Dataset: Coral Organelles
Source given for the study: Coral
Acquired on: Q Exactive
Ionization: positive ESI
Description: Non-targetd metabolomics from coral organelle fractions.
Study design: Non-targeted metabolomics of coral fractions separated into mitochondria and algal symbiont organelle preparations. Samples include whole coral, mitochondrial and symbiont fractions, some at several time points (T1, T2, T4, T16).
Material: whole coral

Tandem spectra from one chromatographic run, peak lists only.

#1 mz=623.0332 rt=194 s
274.9299/46 287.9468/44
289.9425/79 290.9261/45
291.9378/49 331.9521/127
333.9501/46 351.9574/91
353.9552/52 373.9632/48
393.9683/249 395.9656/48
413.9750/136 415.9715/118
455.9856/209 457.9793/67
475.9913/243 477.9882/413
540.0040/999 541.0078/105
558.0162/360 623.0297/857

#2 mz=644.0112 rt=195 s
169.1313/53 183.9431/71
227.9713/59 267.9403/53
340.9922/55 359.2473/54
371.0959/57 371.9652/92
413.9655/63 474.0326/67
517.9976/57 542.0164/53
562.0089/74 581.9952/60
602.0217/999 603.0303/111
609.9818/62 617.9584/74
622.0344/68 637.9698/77
639.9736/55 644.0141/460

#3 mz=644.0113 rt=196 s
104.1114/68 125.9923/62
155.0756/72 204.9701/57
209.9850/59 211.0408/60
248.9791/58 256.0516/59
288.9691/57 414.9534/122
455.9994/97 518.0042/73
540.0097/98 582.0114/113
602.0178/999 603.0432/116
617.9670/98 622.0190/97
622.8379/58 637.9594/85
640.9755/67 644.0117/468

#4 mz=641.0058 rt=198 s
118.9826/39 185.9481/33
188.1109/32 190.0736/35
228.9697/43 234.8916/42
243.8817/39 278.1171/35
307.0975/37 340.9130/32
359.1442/32 478.0241/44
496.9537/36 540.0035/77
562.0092/38 582.0122/56
601.9066/53 602.0197/999
603.0221/125 604.0213/52
631.0046/73 637.9895/44

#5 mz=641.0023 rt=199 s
126.9905/46 151.0376/52
355.9756/57 423.1564/52
480.1390/54 521.9963/59
540.0153/116 542.0318/49
572.9219/47 581.9967/54
582.0365/48 602.0246/999
603.0258/148

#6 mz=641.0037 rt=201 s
117.9854/52 118.0901/59
145.0892/47 196.0618/46
200.0690/48 217.0320/55
331.9582/57 389.9717/50
416.9717/44 453.9402/48
455.9954/53 515.3274/44
540.0110/135 559.1191/48
562.0251/85 582.0397/93
602.0311/999 603.0317/136
604.0280/54 611.6965/52
623.9352/51 641.0100/95

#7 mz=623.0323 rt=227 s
269.9353/45 287.9460/53
289.9420/70 329.9580/49
331.9518/151 351.9578/107
353.9529/63 373.9613/46
393.9684/252 395.9674/48
411.9807/39 413.9762/181
415.9713/159 455.9859/230
457.9808/63 475.9932/264
477.9880/419 478.9863/50
540.0057/999 541.0093/119
558.0156/374 623.0319/910

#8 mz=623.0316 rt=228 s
269.9342/58 287.9464/47
289.9409/76 290.9279/51
291.9374/42 331.9526/129
333.9491/50 351.9591/93
353.9558/71 393.9698/260
395.9651/43 413.9763/147
415.9726/114 455.9873/221
457.9833/65 475.9922/232
477.9885/417 478.9837/45
540.0063/999 541.0081/127
558.0178/325 623.0317/912

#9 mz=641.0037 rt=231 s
134.9885/51 161.0691/55
330.9842/56 354.2524/67
512.1525/57 519.9299/51
582.0283/91 583.0350/63
601.2466/50 601.9680/73
602.0276/999 603.0272/173
637.9794/59

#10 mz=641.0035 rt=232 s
296.9500/44 378.1433/48
496.8823/51 497.9952/77
517.9893/57 541.9096/47
602.0226/999 603.0213/170
617.9739/55 637.9722/108

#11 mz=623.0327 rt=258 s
125.9895/39 269.9356/44
287.9464/52 289.9430/74
290.9279/40 331.9527/112
333.9493/45 351.9602/91
353.9539/55 393.9695/248
413.9779/139 415.9736/153
455.9878/194 457.9866/68
475.9932/222 477.9897/383
478.9896/46 540.0067/999
541.0102/114 558.0182/359
559.0203/47 623.0328/938

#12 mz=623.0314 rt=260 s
125.9928/45 269.9358/39
289.9427/68 290.9258/47
291.9365/41 331.9528/114
333.9488/39 351.9593/86
353.9559/57 393.9695/230
395.9669/51 413.9748/153
415.9709/118 455.9856/190
457.9823/71 475.9926/217
477.9880/402 478.9818/53
540.0049/999 541.0083/120
558.0160/305 623.0317/913

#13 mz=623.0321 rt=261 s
269.9358/48 287.9505/55
289.9443/78 291.9402/54
329.9609/44 331.9567/123
333.9498/37 351.9631/84
353.9593/35 393.9729/228
395.9683/37 413.9795/153
415.9764/132 455.9917/199
457.9899/45 475.9970/219
477.9926/396 540.0099/999
541.0118/113 558.0214/342
559.0252/36 623.0359/867

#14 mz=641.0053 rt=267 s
123.0832/85 138.9883/65
281.1826/86 351.9658/66
423.2314/86 461.1017/69
581.2160/63 582.0082/145
602.0228/999 604.0106/92

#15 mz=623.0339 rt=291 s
125.9925/48 269.9337/55
287.9495/44 289.9428/88
291.9363/58 329.9595/45
331.9537/112 333.9461/59
351.9602/93 353.9547/53
393.9712/236 395.9620/46
413.9757/165 415.9714/170
455.9871/237 457.9826/65
475.9938/233 477.9889/391
540.0071/999 541.0095/117
558.0178/371 623.0338/890

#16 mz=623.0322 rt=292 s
269.9407/49 287.9506/49
289.9439/73 290.9291/49
331.9563/145 351.9622/82
353.9590/50 373.9658/48
393.9726/259 395.9698/57
413.9779/159 415.9753/163
455.9908/249 457.9827/54
475.9973/273 477.9936/446
478.9914/47 540.0101/999
541.0107/128 558.0217/339
559.0274/52 623.0373/923

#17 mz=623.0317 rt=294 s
245.9413/37 287.9484/42
289.9432/89 311.9507/42
331.9560/95 351.9617/85
353.9562/40 373.9656/37
393.9721/200 395.9685/45
413.9791/123 415.9749/140
455.9895/208 457.9874/58
475.9985/231 477.9904/324
478.9910/43 540.0091/999
541.0109/113 558.0203/330
559.0214/50 623.0349/889

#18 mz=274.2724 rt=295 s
96.0889/27 97.9953/32
106.0874/68 107.0872/20
145.0301/27 173.1016/29
184.0045/22 186.9199/29
210.9205/22 212.2377/25
213.2391/29 228.2259/21
230.2456/86 256.2632/165
257.2707/46 274.2732/999

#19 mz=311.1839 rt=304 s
112.0426/45 123.0487/68
130.9318/48 139.0755/67
151.9863/54 153.0609/70
177.0953/41 181.1262/61
183.0799/65 185.0015/56
191.0649/43 191.1054/103
209.0096/47 209.1179/999
210.1196/201 237.1095/115
268.9477/47 287.1180/41
291.1848/43 302.1611/41

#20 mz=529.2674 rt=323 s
95.0865/139 103.0776/110
116.0677/66 127.0424/52
128.0412/55 137.1327/147
158.9949/53 196.0444/82
197.1322/52 211.2045/589
211.9785/74 219.0507/79
229.2123/257 247.2292/94
285.1803/64 285.2413/999
286.2409/191 313.0194/55
462.1176/57 485.0605/74
509.3102/58

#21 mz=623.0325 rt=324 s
287.9466/53 289.9424/81
290.9267/39 291.9375/40
331.9522/103 333.9496/49
349.9658/42 351.9591/77
373.9630/45 391.9747/44
393.9700/221 395.9651/40
413.9768/137 415.9720/122
455.9891/203 457.9827/61
475.9932/241 477.9894/410
540.0064/999 541.0085/124
558.0165/324 623.0334/972

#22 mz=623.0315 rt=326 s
287.9478/51 289.9455/53
291.9383/39 311.9467/43
331.9519/128 333.9443/44
351.9598/67 353.9530/39
373.9634/40 393.9694/230
413.9763/145 415.9727/107
455.9864/191 457.9820/92
475.9930/224 477.9889/374
478.9909/43 540.0069/999
541.0092/129 558.0169/329
559.0228/41 623.0338/877

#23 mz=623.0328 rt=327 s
125.9925/46 269.9377/60
287.9472/52 289.9420/86
290.9272/48 331.9530/135
333.9474/47 351.9589/98
353.9527/45 373.9643/47
393.9715/269 413.9771/165
415.9730/179 455.9876/238
457.9829/88 475.9948/248
477.9887/423 478.9890/63
540.0074/999 541.0083/131
558.0178/372 623.0373/765

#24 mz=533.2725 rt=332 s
119.0851/17 120.0313/9
132.0885/12 140.0697/17
146.9720/11 149.1248/10
156.0406/9 176.1185/9
181.1276/12 185.0477/16
187.0477/12 191.0254/10
223.0012/10 237.1035/9
241.1908/15 259.0746/19
268.1607/9 277.1263/14
371.2329/10 372.2244/10
373.2389/9 533.2721/999

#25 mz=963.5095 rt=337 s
104.1091/20 106.0776/21
149.0985/23 199.1376/22
209.1493/21 233.1545/26
261.1306/22 273.1664/32
279.0386/21 411.2653/22
429.2627/27 535.2583/19
857.4419/27 871.4404/29
871.4837/19 921.3646/18
921.4287/24 945.4528/32
945.4958/37 947.4963/30
961.4652/30 963.4974/999

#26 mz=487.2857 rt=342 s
104.1106/97 105.0950/45
107.0844/40 109.1011/68
123.1062/38 129.0908/47
134.1082/55 147.0059/42
151.0362/39 153.1315/41
175.9768/42 175.9984/37
183.0170/39 185.0249/41
190.0108/41 217.2004/45
218.1976/44 259.0738/39
332.9861/46 446.0958/37
452.9742/54 487.2876/999

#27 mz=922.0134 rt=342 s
121.0295/59 121.0998/49
142.9400/42 157.1019/52
212.9650/47 245.0120/42
258.1917/43 338.8320/51
512.2940/47 604.9914/54
630.1786/50 655.1468/47
658.6344/54 789.9867/41
790.9913/45 922.0070/999

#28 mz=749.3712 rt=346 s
186.0678/33 286.9916/41
303.0919/35 323.1673/31
347.0610/42 347.1002/47
417.0833/30 447.2340/32
476.9969/30 505.1430/35
540.3249/37 548.8278/33
563.0056/30 587.3222/195
589.3165/48 649.3216/30
652.9998/38 681.3531/33
713.9722/45 729.9827/36
747.3561/32 749.3807/999

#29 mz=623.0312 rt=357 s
269.9360/40 289.9434/60
290.9283/51 329.9590/47
331.9536/131 333.9460/49
351.9579/89 353.9569/50
373.9636/38 393.9689/258
413.9766/171 415.9738/113
455.9847/229 457.9829/45
475.9936/222 477.9880/434
478.9893/59 493.9993/41
540.0070/995 541.0104/123
558.0146/296 623.0314/999

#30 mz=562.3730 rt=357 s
104.1078/999 105.1092/88
132.1023/228 178.1066/143
179.1073/40 314.2764/41
315.2779/51 562.3704/570

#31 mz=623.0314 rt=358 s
125.9912/49 289.9398/77
311.9464/43 329.9574/54
331.9525/132 351.9589/104
352.9439/45 353.9575/60
393.9701/231 395.9653/54
413.9760/170 415.9706/164
455.9859/227 457.9827/59
475.9947/237 477.9887/428
478.9893/50 540.0061/999
541.0107/108 558.0161/323
559.0181/45 623.0331/824

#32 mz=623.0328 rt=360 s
287.9463/65 289.9418/91
311.9474/43 329.9563/57
331.9525/125 333.9500/40
351.9608/85 353.9548/53
373.9619/49 393.9699/232
395.9660/42 413.9764/150
415.9742/178 455.9872/184
457.9825/57 475.9924/276
477.9887/374 478.9872/55
540.0056/999 541.0132/79
558.0170/322 623.0314/904

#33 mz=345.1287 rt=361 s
116.0586/36 149.0208/999
150.0260/87 160.1115/44
171.0021/45 175.1087/34
183.0681/33 193.0486/39
216.1338/43 228.9804/32
240.2437/50 245.0747/110
247.0226/54 291.1758/35
303.0354/33 303.0835/977
304.0863/241 305.0867/67
334.9738/32 345.1303/212

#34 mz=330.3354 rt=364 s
102.0911/48 106.0872/95
220.9098/10 244.1208/13
273.1904/11 286.3140/23
312.3227/162 313.3291/36
330.3341/999

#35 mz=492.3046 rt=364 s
104.1062/577 105.1059/189
115.0387/56 132.0999/180
133.1026/84 175.0240/40
176.9932/66 178.1078/262
184.0751/72 195.0008/679
196.0079/60 238.0447/112
309.0011/32 314.1035/34
338.2743/35 417.2030/51
422.9962/37 437.1969/43
446.3811/36 453.0704/39
489.3527/44 490.3743/999

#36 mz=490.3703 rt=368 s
104.1061/999 105.1127/72
121.1019/55 132.1014/437
133.0957/47 141.0681/74
147.0839/82 154.0426/48
163.0558/54 164.1093/55
178.1081/315 184.0760/55
206.1592/54 211.0910/56
243.0487/48 266.2883/111
271.0599/59 337.1580/62
487.1802/49 487.2517/63
488.2194/77 490.3692/753

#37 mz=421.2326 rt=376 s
141.0866/96 146.9805/746
147.9834/62 159.0864/81
179.1421/353 185.1105/55
203.0420/115 205.1496/58
209.0691/83 215.0219/93
221.0093/81 221.0534/434
222.0589/139 227.1049/64
244.1058/66 321.1453/802
322.1502/106 323.1469/61
331.0870/60 331.2630/156
365.1313/293 421.2280/999

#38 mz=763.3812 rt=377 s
146.9793/52 221.0539/35
321.1426/176 365.1339/162
366.1403/62 421.2321/999
422.2323/205 423.2392/38

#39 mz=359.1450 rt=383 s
95.0847/13 121.0265/8
122.0289/10 149.0229/191
150.0271/10 155.0703/16
163.0402/11 169.1252/8
183.1199/8 189.0884/9
208.9633/8 245.0740/21
247.0158/10 255.0121/8
255.2460/7 267.2706/7
275.1524/9 280.9553/8
297.0647/24 303.0807/173
304.0850/40 359.1442/999

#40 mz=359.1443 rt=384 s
105.0350/120 113.9463/63
116.9719/59 118.9219/48
149.0265/134 155.0771/57
174.9880/59 206.9830/46
245.0766/52 257.1410/67
275.1501/221 299.9918/55
301.1350/65 303.0814/238
304.0809/156 338.3755/48
357.1940/47 359.1443/999

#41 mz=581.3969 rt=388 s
105.0685/451 119.0846/488
151.0768/424 157.1016/602
165.0899/762 169.1020/516
173.1308/508 183.1155/647
184.0735/999 195.1177/560
197.1307/514 203.1423/714
207.1198/541 209.1310/465
221.1320/653 221.1533/829
235.1465/460 247.1479/611
249.1625/458 273.1630/430
489.3310/742 581.4007/493

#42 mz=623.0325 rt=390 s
248.9783/42 287.9489/53
289.9443/68 290.9286/49
331.9514/121 351.9588/90
352.9483/48 353.9540/41
373.9619/57 393.9692/248
413.9777/151 415.9720/140
455.9869/202 457.9829/66
475.9935/241 477.9893/397
478.9882/50 540.0058/999
541.0133/112 558.0164/331
559.0200/49 623.0315/975

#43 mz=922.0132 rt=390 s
159.1212/46 184.0728/61
185.0780/53 213.0997/57
284.0235/51 297.1945/45
299.1386/54 301.1530/106
302.1598/45 332.2009/57
405.2226/48 454.2479/50
513.0657/47 539.1054/47
565.3791/54 643.9940/51
775.2963/54 789.9894/60
919.4811/54 922.0178/999

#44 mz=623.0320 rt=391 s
269.9345/43 287.9447/40
289.9400/58 290.9261/39
291.9373/58 331.9539/122
351.9606/118 353.9565/51
393.9711/216 411.9845/40
413.9773/181 415.9716/146
455.9859/206 457.9817/66
475.9917/260 477.9882/442
478.9898/38 540.0066/999
541.0080/125 558.0173/349
559.0192/37 623.0327/949

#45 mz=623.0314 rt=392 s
125.9939/40 269.9350/42
287.9467/40 289.9446/79
290.9265/42 311.9457/40
331.9523/115 351.9578/67
353.9549/42 373.9621/50
393.9685/244 413.9761/147
415.9702/132 455.9868/181
457.9826/60 475.9923/250
477.9900/373 478.9872/43
540.0060/999 541.0139/120
558.0176/325 623.0319/905

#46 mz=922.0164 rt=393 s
145.0638/46 160.1251/49
243.9805/54 259.8533/40
301.1490/65 317.2007/48
333.2405/40 342.1787/41
350.1331/56 536.7496/127
546.3006/42 546.3558/61
565.9799/59 584.3486/49
789.9937/77 922.0164/999

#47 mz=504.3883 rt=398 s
95.0896/31 101.0576/20
104.1072/24 109.1046/15
127.1526/9 131.0334/10
182.0404/9 192.1177/14
239.2337/36 240.2375/15
248.1585/9 285.2795/11
293.2794/11 311.2881/12
313.2712/105 314.2749/29
341.1812/10 341.2681/54
342.2723/16 411.0948/10
445.2694/10 504.3895/999

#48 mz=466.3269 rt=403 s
98.9852/39 155.0095/33
294.2520/34 294.3143/999
295.3165/259 312.3247/232
313.3259/82 392.2928/66
448.3098/49 466.3235/50

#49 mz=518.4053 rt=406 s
104.1072/872 105.1079/49
132.1033/229 133.1045/39
252.1489/26 518.4054/999

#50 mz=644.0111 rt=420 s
104.1056/968 105.0699/43
105.0930/39 107.0831/44
119.0806/40 121.0997/35
132.1038/280 178.1070/193
195.1097/35 211.0676/34
225.1253/44 227.1340/36
234.1446/38 250.1737/35
252.1385/53 325.2070/57
341.1790/999 342.1851/189
343.1907/49 347.2035/36
359.1994/52 483.3371/46

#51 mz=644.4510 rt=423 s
104.1080/999 105.1099/84
132.1038/229 133.1064/51
178.1082/118 644.4570/988

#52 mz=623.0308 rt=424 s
269.9371/61 289.9418/110
290.9267/40 291.9391/43
309.9534/42 329.9547/60
331.9518/86 351.9616/94
353.9500/48 373.9637/39
393.9691/239 395.9619/46
413.9769/158 415.9728/170
455.9854/193 457.9812/64
475.9924/218 477.9895/375
540.0058/999 541.0118/95
558.0161/269 623.0312/925

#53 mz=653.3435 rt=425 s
145.1059/25 184.0753/115
211.1458/57 259.1530/25
273.1447/24 285.1669/25
319.2039/28 531.3240/73
532.3197/31 549.3337/64
553.3262/24 561.2933/44
562.2897/28 575.3198/397
576.3259/140 591.3477/28
593.3265/216 594.3348/115
609.3651/26 635.3433/139
636.3488/69 653.3486/999

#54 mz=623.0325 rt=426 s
125.9914/49 269.9352/60
289.9409/78 290.9281/56
291.9356/47 309.9524/54
331.9509/121 351.9579/110
353.9563/52 373.9621/75
393.9680/217 413.9744/158
415.9718/108 455.9851/220
457.9850/70 475.9912/271
477.9883/384 478.9832/54
540.0057/999 541.0090/87
558.0167/325 623.0301/820

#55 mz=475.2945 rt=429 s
175.0102/36 193.1001/36
239.1423/69 251.0446/999
252.0517/154 307.1073/823
308.1129/199 309.1165/31
363.1678/661 364.1766/156
419.2412/33

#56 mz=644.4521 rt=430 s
95.0512/29 104.1077/783
105.1115/37 107.0183/27
109.0194/29 131.0710/29
132.1050/328 133.1057/43
186.1302/34 194.1153/28
200.1516/27 209.1651/30
210.0924/27 211.1070/30
249.1671/25 251.1532/68
263.1830/38 269.1756/34
323.1170/25 363.1333/29
626.4419/29 644.4559/999

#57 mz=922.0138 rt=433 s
104.0985/53 121.0630/51
121.0950/58 158.9655/47
184.0729/114 197.0938/60
208.1236/61 237.1083/47
245.1464/66 259.0854/57
274.0483/52 275.0555/49
291.1903/88 292.0474/59
403.1913/48 625.4112/46
653.3269/110 737.3700/46
760.9915/62 922.0186/999

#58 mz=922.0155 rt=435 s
104.1111/41 184.0720/138
184.8896/46 254.0551/43
265.2468/41 268.0030/41
278.1655/53 373.2108/78
437.1859/46 529.1274/47
547.1026/47 684.3433/41
717.4310/64 789.9160/45
790.0027/67 922.0115/999

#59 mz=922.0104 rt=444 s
163.0833/52 181.1235/57
183.9823/75 184.0765/91
227.1766/55 253.0962/61
295.1401/63 302.8646/58
336.1968/55 345.1360/62
594.3362/53 599.2708/55
653.3486/97 654.3492/57
734.5966/59 922.0160/999

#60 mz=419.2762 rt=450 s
127.0436/59 139.0675/76
187.0004/50 249.1360/56
253.9044/69 267.1584/73
295.0518/62 301.1105/50
303.1930/115 321.1993/229
322.2086/63 377.2448/63
419.2750/999
